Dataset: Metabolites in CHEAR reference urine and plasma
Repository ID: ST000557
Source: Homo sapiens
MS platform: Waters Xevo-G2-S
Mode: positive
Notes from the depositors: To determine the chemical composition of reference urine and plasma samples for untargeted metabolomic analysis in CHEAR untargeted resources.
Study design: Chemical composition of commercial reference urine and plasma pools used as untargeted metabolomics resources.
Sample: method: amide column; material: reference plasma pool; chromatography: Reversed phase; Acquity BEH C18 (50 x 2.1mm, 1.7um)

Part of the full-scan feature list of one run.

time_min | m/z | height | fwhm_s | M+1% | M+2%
1.29 | 602.445 | 5.5e2 | 7 | - | -
1.29 | 460.282 | 5.3e2 | 12 | - | -
1.29 | 498.339 | 4.8e2 | 13 | - | -
1.29 | 767.510 | 4.7e2 | 6 | - | -
1.29 | 570.464 | 4.4e2 | 5 | - | -
1.29 | 548.337 | 4.1e2 | 10 | - | -
1.29 | 458.303 | 3.9e2 | 10 | - | -
1.29 | 680.445 | 3.8e2 | 11 | - | -
1.29 | 476.283 | 3.6e2 | 18 | - | -
1.29 | 488.282 | 3.3e2 | 5 | - | -
1.31 | 766.565 | 6.1e2 | 12 | - | -
1.31 | 458.332 | 5.5e2 | 9 | - | -
1.31 | 825.166 | 4.8e2 | 10 | - | -
1.31 | 440.298 | 4.4e2 | 8 | - | -
1.31 | 581.428 | 3.9e2 | 21 | - | -
1.31 | 574.445 | 3.1e2 | 7 | - | -
1.31 | 663.467 | 2.2e2 | 6 | - | -
1.33 | 713.137 | 1.6e3 | 7 | - | -
1.33 | 473.083 | 1.3e3 | 10 | - | -
1.33 | 239.146 | 8.6e2 | 10 | - | -
1.33 | 823.197 | 8.6e2 | 5 | - | -
1.33 | 105.954 | 7.2e2 | 30 | - | -
1.33 | 612.353 | 4.9e2 | 17 | - | -
1.33 | 730.497 | 4.2e2 | 8 | - | -
1.33 | 472.281 | 3.9e2 | 9 | - | -
1.33 | 450.300 | 3.7e2 | 23 | - | -
1.34 | 335.186 | 1.3e3 | 6 | - | -
1.34 | 484.385 | 6.5e2 | 8 | - | -
1.34 | 558.465 | 5.4e2 | 15 | - | -
1.34 | 580.436 | 5.3e2 | 18 | - | -
1.34 | 554.437 | 4.5e2 | 11 | - | -
1.34 | 604.438 | 4.5e2 | 6 | - | -
1.34 | 672.460 | 3.2e2 | 13 | - | -
1.34 | 515.410 | 3.0e2 | 7 | - | -
1.34 | 855.566 | 2.5e2 | 6 | - | -
1.36 | 546.429 | 1.2e3 | 7 | - | -
1.36 | 771.190 | 9.7e2 | 24 | - | -
1.36 | 646.496 | 9.1e2 | 20 | - | -
1.36 | 116.107 | 8.8e2 | 13 | - | -
1.36 | 472.367 | 5.0e2 | 13 | - | -
1.36 | 570.451 | 4.1e2 | 6 | - | -
1.36 | 600.475 | 3.9e2 | 11 | - | -
1.36 | 502.404 | 2.9e2 | 4 | - | -
1.38 | 116.110 | 1.2e3 | 9 | - | -
1.38 | 639.411 | 7.6e2 | 23 | - | -
1.38 | 130.065 | 7.3e2 | 11 | - | -
1.38 | 558.410 | 4.9e2 | 5 | - | -
1.38 | 261.127 | 4.0e2 | 8 | - | -
1.38 | 556.370 | 3.3e2 | 7 | - | -
1.38 | 612.394 | 2.6e2 | 11 | - | -
1.39 | 344.214 | 8.1e2 | 8 | - | -
1.39 | 716.081 | 7.8e2 | 13 | 54 | -
1.39 | 722.551 | 7.6e2 | 25 | - | -
1.39 | 349.181 | 7.4e2 | 8 | - | -
1.39 | 388.232 | 7.1e2 | 7 | - | -
1.39 | 400.347 | 7.1e2 | 5 | - | -
1.39 | 715.131 | 7.1e2 | 8 | - | -
1.39 | 444.324 | 6.6e2 | 11 | - | -
1.39 | 471.136 | 6.1e2 | 6 | - | -
1.39 | 826.236 | 6.0e2 | 11 | - | -
1.39 | 530.396 | 6.0e2 | 11 | - | -
1.39 | 646.470 | 5.8e2 | 13 | - | -
1.39 | 701.041 | 4.8e2 | 5 | - | -
1.39 | 639.422 | 4.5e2 | 12 | - | -
1.39 | 450.339 | 4.1e2 | 9 | - | -
1.39 | 475.096 | 3.0e2 | 8 | - | -
1.41 | 409.180 | 1.4e3 | 10 | - | -
1.41 | 755.041 | 1.0e3 | 19 | - | -
1.41 | 722.475 | 8.2e2 | 13 | - | -
1.41 | 516.391 | 6.9e2 | 9 | - | -
1.41 | 530.379 | 6.6e2 | 16 | - | -
1.41 | 869.198 | 6.3e2 | 10 | - | -
1.41 | 656.001 | 5.9e2 | 12 | - | -
1.41 | 556.288 | 4.4e2 | 5 | - | -
1.41 | 560.410 | 4.0e2 | 11 | - | -
1.41 | 684.560 | 3.4e2 | 7 | - | -
1.41 | 415.290 | 3.4e2 | 8 | - | -
1.41 | 746.560 | 3.2e2 | 7 | - | -
1.43 | 678.505 | 1.2e3 | 10 | - | -
1.43 | 825.200 | 1.1e3 | 6 | - | -
1.43 | 514.390 | 9.4e2 | 6 | - | -
1.43 | 558.415 | 8.3e2 | 7 | - | -
1.43 | 460.293 | 4.4e2 | 7 | - | -
1.43 | 736.568 | 4.2e2 | 6 | - | -
1.43 | 453.226 | 3.8e2 | 6 | - | -
1.43 | 461.027 | 3.5e2 | 8 | - | -
1.44 | 635.450 | 1.3e3 | 14 | - | -
1.44 | 365.151 | 6.8e2 | 9 | - | -
1.44 | 734.542 | 6.6e2 | 8 | - | -
1.44 | 336.202 | 5.8e2 | 11 | - | -
1.44 | 504.299 | 4.5e2 | 8 | - | -
1.44 | 265.115 | 4.2e2 | 9 | - | -
1.44 | 658.067 | 4.1e2 | 12 | - | -
1.44 | 702.543 | 4.0e2 | 7 | - | -
1.44 | 744.442 | 3.0e2 | 11 | - | -
1.46 | 523.398 | 8.6e2 | 9 | - | -
1.46 | 823.179 | 7.8e2 | 11 | - | -
1.46 | 524.391 | 7.6e2 | 6 | - | -
1.46 | 393.202 | 6.8e2 | 9 | - | -
1.46 | 371.224 | 5.0e2 | 10 | - | -
1.46 | 743.407 | 4.2e2 | 8 | - | -
1.46 | 869.166 | 4.1e2 | 10 | - | -
1.46 | 734.524 | 4.1e2 | 12 | - | -
1.46 | 414.273 | 4.0e2 | 8 | - | -
1.46 | 816.649 | 3.6e2 | 6 | - | -
1.46 | 426.312 | 3.6e2 | 7 | - | -
1.48 | 426.349 | 1.3e3 | 5 | - | -
1.48 | 400.293 | 9.5e2 | 13 | - | -
1.48 | 472.323 | 9.3e2 | 10 | - | -
1.48 | 690.524 | 6.7e2 | 6 | - | -
1.48 | 680.485 | 6.2e2 | 17 | - | -
1.48 | 356.249 | 5.1e2 | 10 | - | -
1.48 | 261.130 | 4.6e2 | 7 | - | -
1.48 | 825.287 | 3.0e2 | 6 | - | -
1.50 | 602.464 | 1.2e3 | 14 | - | -
1.50 | 184.985 | 8.6e2 | 12 | - | -
1.50 | 404.959 | 8.5e2 | 6 | - | -
1.50 | 514.399 | 7.2e2 | 5 | - | -
1.50 | 472.354 | 6.9e2 | 10 | - | -
1.50 | 284.330 | 6.3e2 | 9 | - | -
1.50 | 810.528 | 5.7e2 | 8 | - | -
1.50 | 664.471 | 5.2e2 | 11 | - | -
1.51 | 699.400 | 1.2e3 | 10 | - | -
1.51 | 811.114 | 1.2e3 | 8 | - | -
1.51 | 184.990 | 9.0e2 | 20 | - | -
1.51 | 437.234 | 8.4e2 | 9 | - | -
1.51 | 712.151 | 6.9e2 | 14 | - | -
1.51 | 824.194 | 6.1e2 | 11 | - | -
1.51 | 461.017 | 5.9e2 | 16 | - | -
1.51 | 147.931 | 5.8e2 | 10 | - | -
1.51 | 246.122 | 3.5e2 | 7 | - | -
1.53 | 580.425 | 1.5e3 | 9 | 32 | -
1.53 | 768.193 | 1.3e3 | 13 | - | -
1.53 | 419.024 | 1.3e3 | 7 | - | -
1.53 | 356.257 | 1.0e3 | 9 | - | -
1.53 | 425.314 | 9.5e2 | 14 | - | -
1.53 | 869.184 | 8.3e2 | 5 | - | -
1.53 | 481.259 | 8.0e2 | 9 | - | -
1.53 | 500.384 | 5.3e2 | 7 | - | -
1.53 | 639.389 | 5.1e2 | 9 | - | -
1.53 | 815.107 | 5.0e2 | 11 | - | -
1.53 | 655.418 | 4.7e2 | 7 | - | -
1.53 | 245.116 | 4.6e2 | 14 | - | -
1.55 | 743.429 | 1.1e3 | 9 | - | -
1.55 | 131.167 | 1.1e3 | 9 | - | -
1.55 | 402.961 | 9.9e2 | 9 | - | -
1.55 | 242.293 | 9.2e2 | 10 | - | -
1.55 | 813.175 | 9.1e2 | 20 | - | -
1.55 | 827.217 | 7.2e2 | 16 | - | -
1.55 | 778.559 | 4.1e2 | 12 | - | -
1.55 | 811.552 | 4.1e2 | 7 | - | -
1.55 | 530.363 | 3.9e2 | 6 | - | -
1.56 | 473.119 | 1.3e3 | 9 | - | -
1.56 | 815.128 | 1.3e3 | 8 | - | -
1.56 | 823.246 | 1.2e3 | 9 | 49 | 108
1.56 | 246.107 | 1.1e3 | 18 | - | -
1.56 | 700.005 | 8.9e2 | 13 | - | -
1.56 | 768.117 | 8.3e2 | 6 | - | -
1.56 | 700.968 | 8.0e2 | 17 | - | -
1.56 | 758.108 | 7.2e2 | 9 | - | -
1.56 | 658.998 | 7.1e2 | 23 | - | -
1.56 | 551.361 | 6.6e2 | 6 | - | -
1.58 | 759.086 | 1.2e3 | 11 | - | -
1.58 | 416.022 | 1.2e3 | 24 | - | -
1.58 | 488.349 | 1.2e3 | 13 | - | -
1.58 | 567.342 | 9.7e2 | 6 | - | -
1.58 | 715.130 | 9.3e2 | 8 | - | -
1.58 | 548.349 | 8.9e2 | 14 | - | -
1.58 | 826.226 | 8.5e2 | 14 | - | -
1.58 | 770.200 | 8.4e2 | 13 | - | -
1.58 | 758.035 | 7.9e2 | 11 | - | -
1.58 | 716.085 | 7.9e2 | 6 | - | -
1.58 | 480.345 | 7.8e2 | 10 | - | -
1.58 | 787.459 | 7.7e2 | 11 | - | -
1.58 | 812.148 | 7.7e2 | 11 | - | -
1.58 | 723.489 | 7.7e2 | 9 | - | -
1.58 | 656.380 | 7.6e2 | 11 | - | -
1.58 | 655.997 | 7.4e2 | 6 | - | -
1.58 | 714.053 | 7.1e2 | 13 | - | -
1.58 | 727.453 | 5.4e2 | 22 | - | -
1.58 | 499.436 | 5.4e2 | 10 | - | -
1.60 | 453.214 | 1.6e3 | 16 | - | -
1.60 | 769.108 | 1.4e3 | 10 | - | -
1.60 | 722.461 | 1.3e3 | 5 | - | -
1.60 | 416.291 | 1.3e3 | 4 | - | -
1.60 | 400.332 | 1.2e3 | 5 | - | -
1.60 | 825.187 | 1.1e3 | 12 | - | -
1.60 | 567.329 | 1.0e3 | 10 | - | -
1.60 | 547.390 | 9.6e2 | 7 | - | -
1.60 | 755.032 | 8.7e2 | 19 | - | -
1.60 | 316.244 | 7.8e2 | 7 | - | -
1.60 | 214.143 | 7.7e2 | 7 | - | -
1.60 | 328.248 | 7.6e2 | 5 | - | -
1.60 | 414.269 | 7.4e2 | 11 | - | -
1.60 | 728.582 | 7.3e2 | 14 | - | -
1.60 | 460.286 | 6.8e2 | 8 | - | -
1.60 | 128.144 | 6.3e2 | 9 | - | -
1.60 | 432.333 | 5.8e2 | 7 | - | -
1.60 | 523.307 | 5.6e2 | 8 | - | -
1.60 | 570.440 | 4.9e2 | 8 | - | -
1.60 | 869.235 | 4.8e2 | 8 | - | -
1.62 | 655.394 | 1.6e3 | 8 | - | -
1.62 | 336.209 | 1.2e3 | 6 | - | -
1.62 | 430.265 | 1.2e3 | 16 | - | -
1.62 | 460.322 | 1.1e3 | 6 | - | -
1.62 | 409.208 | 1.0e3 | 12 | - | -
1.62 | 646.484 | 9.6e2 | 7 | - | -
1.62 | 766.564 | 9.4e2 | 11 | - | -
1.62 | 699.423 | 9.1e2 | 8 | - | -
1.62 | 345.237 | 9.0e2 | 6 | - | -
1.62 | 736.518 | 8.6e2 | 6 | - | -
1.62 | 393.226 | 7.1e2 | 7 | - | -
1.62 | 131.535 | 5.5e2 | 14 | - | -
1.62 | 472.278 | 4.7e2 | 11 | - | -
1.64 | 664.466 | 1.3e3 | 6 | - | -
1.64 | 494.814 | 1.2e3 | 10 | - | -
1.64 | 722.550 | 1.2e3 | 8 | - | -
1.64 | 497.241 | 1.0e3 | 11 | - | -
1.64 | 530.367 | 9.4e2 | 7 | - | -
1.64 | 415.306 | 7.9e2 | 9 | - | -
1.64 | 636.362 | 7.6e2 | 6 | - | -
1.64 | 680.387 | 7.2e2 | 11 | - | -
1.64 | 473.329 | 6.6e2 | 14 | - | -
1.64 | 560.424 | 6.4e2 | 13 | - | -
1.65 | 359.964 | 1.2e3 | 13 | - | -
1.65 | 514.418 | 1.1e3 | 7 | - | -
1.65 | 558.417 | 1.1e3 | 9 | - | -
1.65 | 391.272 | 9.6e2 | 7 | - | -
1.65 | 446.295 | 9.2e2 | 10 | - | -
1.65 | 576.398 | 8.2e2 | 10 | - | -
1.65 | 813.091 | 6.9e2 | 11 | - | -
1.65 | 142.122 | 6.8e2 | 4 | - | -
1.65 | 855.586 | 6.3e2 | 19 | - | -
1.65 | 812.527 | 5.3e2 | 8 | - | -
1.65 | 637.391 | 4.9e2 | 11 | - | -
1.67 | 400.273 | 1.5e3 | 7 | - | -
1.67 | 402.241 | 1.3e3 | 12 | - | -
1.67 | 812.491 | 1.3e3 | 5 | - | -
1.67 | 312.224 | 1.1e3 | 12 | - | -
1.67 | 362.962 | 1.1e3 | 7 | - | -
1.67 | 620.440 | 8.2e2 | 6 | - | -
1.67 | 297.057 | 8.2e2 | 9 | - | -
1.67 | 658.521 | 7.8e2 | 15 | - | -
1.67 | 498.334 | 7.6e2 | 10 | - | -
1.67 | 111.020 | 6.4e2 | 14 | - | -
1.67 | 488.334 | 6.1e2 | 11 | - | -
1.67 | 444.291 | 5.9e2 | 13 | - | -
1.69 | 458.352 | 1.5e3 | 8 | - | -
1.69 | 217.105 | 1.3e3 | 7 | - | -
1.69 | 759.067 | 1.1e3 | 23 | - | -
1.69 | 771.130 | 9.6e2 | 10 | - | -
1.69 | 512.386 | 8.0e2 | 8 | - | -
1.69 | 450.346 | 7.5e2 | 16 | - | -
1.69 | 576.340 | 6.8e2 | 10 | - | -
1.69 | 329.223 | 6.8e2 | 7 | - | -
1.70 | 723.486 | 1.6e3 | 13 | - | -
1.70 | 769.200 | 1.4e3 | 8 | - | -
1.70 | 277.103 | 1.3e3 | 21 | - | -
1.70 | 825.203 | 1.3e3 | 8 | - | -
1.70 | 658.041 | 1.1e3 | 11 | - | -
1.70 | 235.178 | 1.1e3 | 9 | - | -
1.70 | 362.988 | 1.0e3 | 6 | - | -
1.70 | 458.308 | 9.1e2 | 10 | - | -
1.70 | 133.086 | 8.6e2 | 8 | - | -
1.70 | 488.290 | 8.2e2 | 25 | - | -
1.70 | 510.382 | 5.1e2 | 9 | - | -
1.72 | 240.155 | 1.6e3 | 10 | - | -
1.72 | 444.316 | 1.5e3 | 21 | - | -
1.72 | 446.260 | 1.4e3 | 12 | - | -
1.72 | 767.205 | 1.1e3 | 6 | - | -
1.72 | 680.449 | 1.1e3 | 9 | - | -
1.72 | 534.307 | 1.1e3 | 10 | - | -
1.72 | 116.050 | 1.1e3 | 7 | - | -
1.72 | 701.029 | 1.1e3 | 6 | - | -
1.72 | 532.368 | 1.1e3 | 18 | - | -
1.72 | 723.477 | 1.0e3 | 16 | - | -
1.72 | 767.549 | 1.0e3 | 8 | - | -
1.72 | 547.431 | 9.5e2 | 20 | - | -
1.72 | 724.461 | 9.4e2 | 11 | - | -
1.72 | 141.984 | 9.3e2 | 8 | - | -
1.72 | 114.067 | 9.2e2 | 13 | - | -
1.72 | 482.268 | 9.1e2 | 4 | - | -
1.72 | 240.183 | 8.9e2 | 6 | - | -
1.72 | 746.572 | 8.7e2 | 11 | - | -
1.72 | 500.386 | 8.5e2 | 9 | - | -
1.72 | 816.640 | 7.8e2 | 18 | - | -
1.72 | 640.528 | 6.2e2 | 6 | - | -
1.74 | 402.225 | 1.6e3 | 9 | - | -
1.74 | 123.052 | 1.4e3 | 9 | - | -
1.74 | 358.207 | 1.4e3 | 11 | - | -
1.74 | 525.326 | 1.4e3 | 7 | - | -
1.74 | 398.342 | 1.4e3 | 9 | - | -
1.74 | 328.191 | 1.3e3 | 12 | - | -
1.74 | 636.387 | 1.3e3 | 17 | - | -
1.74 | 217.101 | 1.0e3 | 10 | - | -
1.74 | 481.306 | 7.4e2 | 9 | - | -
1.74 | 298.184 | 7.3e2 | 6 | - | -
1.74 | 564.393 | 7.2e2 | 9 | - | -
1.74 | 514.376 | 7.1e2 | 23 | - | -
1.74 | 410.190 | 6.8e2 | 12 | - | -
1.74 | 490.258 | 6.2e2 | 9 | - | -
1.74 | 488.264 | 5.9e2 | 8 | - | -
1.75 | 389.280 | 1.4e3 | 8 | - | -
1.75 | 635.489 | 1.3e3 | 15 | - | -
1.75 | 459.288 | 1.2e3 | 8 | - | -
1.75 | 490.288 | 1.0e3 | 17 | - | -
1.75 | 658.497 | 9.7e2 | 12 | - | -
1.75 | 349.208 | 9.3e2 | 9 | - | -
1.75 | 474.285 | 9.3e2 | 16 | - | -
1.75 | 811.569 | 9.2e2 | 17 | - | -
1.75 | 353.140 | 8.7e2 | 10 | - | -
1.75 | 410.236 | 8.6e2 | 7 | - | -
1.75 | 454.295 | 5.9e2 | 5 | - | -
1.77 | 724.434 | 1.5e3 | 24 | - | -
1.77 | 123.058 | 1.4e3 | 8 | - | -
1.77 | 425.287 | 1.4e3 | 8 | - | -
1.77 | 415.236 | 1.2e3 | 16 | - | -
1.77 | 416.307 | 9.7e2 | 7 | - | -
1.77 | 426.317 | 9.6e2 | 8 | - | -
1.77 | 338.209 | 9.6e2 | 5 | - | -
1.77 | 856.513 | 9.6e2 | 13 | - | -
1.77 | 692.495 | 9.1e2 | 7 | - | -
1.77 | 524.383 | 7.5e2 | 6 | - | -
1.77 | 280.262 | 7.1e2 | 14 | - | -
1.77 | 672.452 | 6.1e2 | 7 | - | -
1.79 | 460.304 | 1.5e3 | 8 | - | -
1.79 | 656.992 | 1.5e3 | 14 | - | -
1.79 | 613.363 | 1.5e3 | 8 | - | -
1.79 | 768.459 | 1.4e3 | 13 | - | -
1.79 | 526.435 | 1.4e3 | 11 | - | -
1.79 | 444.328 | 1.4e3 | 12 | - | -
1.79 | 504.298 | 1.2e3 | 4 | - | -
1.79 | 767.517 | 1.2e3 | 7 | - | -
1.79 | 810.593 | 1.1e3 | 20 | - | -
1.79 | 604.436 | 1.1e3 | 22 | - | -
1.79 | 503.318 | 9.9e2 | 11 | - | -
1.79 | 578.335 | 8.8e2 | 7 | - | -
1.79 | 855.594 | 8.3e2 | 10 | - | -
1.79 | 616.495 | 6.5e2 | 6 | - | -
1.79 | 644.489 | 5.8e2 | 9 | - | -
1.80 | 548.401 | 1.5e3 | 11 | - | -
1.80 | 591.397 | 1.2e3 | 17 | - | -
1.80 | 458.335 | 1.2e3 | 14 | - | -
1.80 | 715.125 | 9.8e2 | 10 | - | -
1.80 | 569.322 | 8.3e2 | 13 | - | -
1.80 | 204.087 | 8.0e2 | 18 | - | -
1.80 | 815.138 | 6.5e2 | 11 | - | -
1.80 | 532.348 | 6.2e2 | 5 | - | -
1.82 | 524.336 | 1.5e3 | 12 | - | -
1.82 | 613.880 | 1.5e3 | 4 | - | -
1.82 | 372.220 | 1.5e3 | 17 | - | -
1.82 | 424.330 | 1.5e3 | 12 | - | -
1.82 | 460.321 | 1.4e3 | 8 | - | -
1.82 | 654.995 | 1.3e3 | 9 | - | -
1.82 | 458.359 | 1.3e3 | 8 | - | -
1.82 | 679.511 | 1.1e3 | 5 | - | -
1.82 | 823.251 | 9.7e2 | 8 | - | -
1.82 | 556.370 | 7.9e2 | 16 | - | -
1.82 | 790.589 | 6.3e2 | 5 | - | -
1.84 | 458.346 | 1.4e3 | 7 | - | -
1.84 | 504.317 | 1.1e3 | 27 | - | -
1.84 | 399.255 | 1.1e3 | 16 | - | -
1.84 | 459.264 | 1.1e3 | 9 | - | -
1.84 | 299.034 | 1.0e3 | 17 | - | -
1.84 | 736.524 | 1.0e3 | 9 | - | -
1.84 | 724.417 | 9.6e2 | 7 | - | -
1.84 | 755.105 | 9.5e2 | 17 | - | -
1.84 | 812.494 | 9.2e2 | 9 | - | -
1.84 | 482.268 | 9.1e2 | 4 | - | -
1.84 | 613.409 | 9.0e2 | 5 | - | -
1.84 | 470.383 | 8.5e2 | 19 | - | -
1.84 | 488.299 | 7.6e2 | 10 | - | -
1.86 | 530.377 | 1.5e3 | 11 | - | -
1.86 | 565.358 | 1.3e3 | 7 | - | -
1.86 | 340.247 | 1.1e3 | 11 | - | -
1.86 | 657.427 | 1.1e3 | 6 | - | -
1.86 | 614.416 | 8.6e2 | 12 | - | -
1.86 | 459.310 | 7.3e2 | 19 | - | -
1.86 | 759.086 | 6.9e2 | 12 | - | -
1.86 | 584.474 | 6.8e2 | 9 | - | -
1.87 | 652.417 | 1.4e3 | 16 | - | -
1.87 | 427.277 | 9.7e2 | 12 | - | -
1.87 | 125.109 | 9.3e2 | 9 | - | -
1.87 | 771.172 | 8.3e2 | 7 | - | -
1.89 | 131.169 | 1.6e3 | 14 | - | -
1.89 | 608.405 | 8.8e2 | 12 | - | -
1.89 | 648.469 | 6.4e2 | 12 | - | -
1.89 | 755.037 | 6.3e2 | 9 | - | -
1.91 | 811.137 | 1.3e3 | 22 | - | -
1.91 | 472.292 | 1.0e3 | 22 | - | -
1.91 | 470.366 | 7.2e2 | 10 | - | -
1.91 | 525.305 | 5.4e2 | 9 | - | -
1.93 | 472.302 | 1.4e3 | 6 | - | -
1.93 | 172.122 | 1.4e3 | 8 | - | -
1.93 | 393.194 | 1.2e3 | 4 | - | -
1.93 | 111.091 | 1.2e3 | 19 | - | -
1.93 | 699.397 | 1.1e3 | 6 | - | -
1.93 | 398.319 | 1.1e3 | 11 | - | -
1.93 | 699.424 | 1.1e3 | 6 | - | -
1.93 | 316.230 | 9.9e2 | 10 | - | -
